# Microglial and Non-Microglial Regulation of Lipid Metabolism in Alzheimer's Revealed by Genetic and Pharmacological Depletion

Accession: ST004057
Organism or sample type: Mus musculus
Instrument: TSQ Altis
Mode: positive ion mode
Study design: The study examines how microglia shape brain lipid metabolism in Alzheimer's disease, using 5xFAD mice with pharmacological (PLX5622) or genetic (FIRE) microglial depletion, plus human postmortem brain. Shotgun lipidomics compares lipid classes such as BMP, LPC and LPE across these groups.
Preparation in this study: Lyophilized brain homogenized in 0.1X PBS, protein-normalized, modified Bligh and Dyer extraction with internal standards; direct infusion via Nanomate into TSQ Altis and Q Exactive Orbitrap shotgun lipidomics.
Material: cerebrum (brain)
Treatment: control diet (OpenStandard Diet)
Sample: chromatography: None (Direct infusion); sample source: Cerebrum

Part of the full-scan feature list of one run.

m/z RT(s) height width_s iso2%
972.0 392 2.2e5 6 -
607.9 392 1.9e5 4 -
897.4 393 4.1e5 11 -
642.5 393 3.2e5 16 -
634.7 393 2.6e5 10 -
622.9 393 2.3e5 6 -
964.3 393 2.3e5 10 -
988.4 393 1.9e5 18 -
899.1 394 4.3e5 5 -
937.6 394 3.6e5 24 -
956.4 394 2.2e5 27 -
667.3 394 2.9e5 7 -
637.6 394 2.7e5 6 -
956.8 394 2.3e5 17 -
882.0 394 2.0e5 6 -
887.0 395 2.7e5 4 -
924.7 395 2.6e5 42 -
903.0 396 2.7e5 7 -
729.3 397 5.2e5 7 -
651.2 397 3.1e5 13 -
711.9 398 3.3e5 10 -
678.2 398 3.2e5 11 -
656.9 398 2.5e5 3 -
965.2 398 2.4e5 10 -
611.2 398 3.7e5 5 -
746.4 399 5.9e5 6 -
676.5 399 3.6e5 347 -
968.7 399 3.2e5 6 -
744.9 399 3.0e5 8 -
997.3 399 2.3e5 18 -
707.7 400 3.7e5 7 -
703.3 400 3.4e5 13 -
674.6 401 5.4e5 9 -
729.6 401 4.5e5 13 -
883.5 402 4.6e5 19 -
845.1 402 4.6e5 6 -
877.4 402 3.0e5 18 -
906.5 402 2.7e5 6 -
726.3 402 2.6e5 13 -
950.3 402 2.5e5 10 -
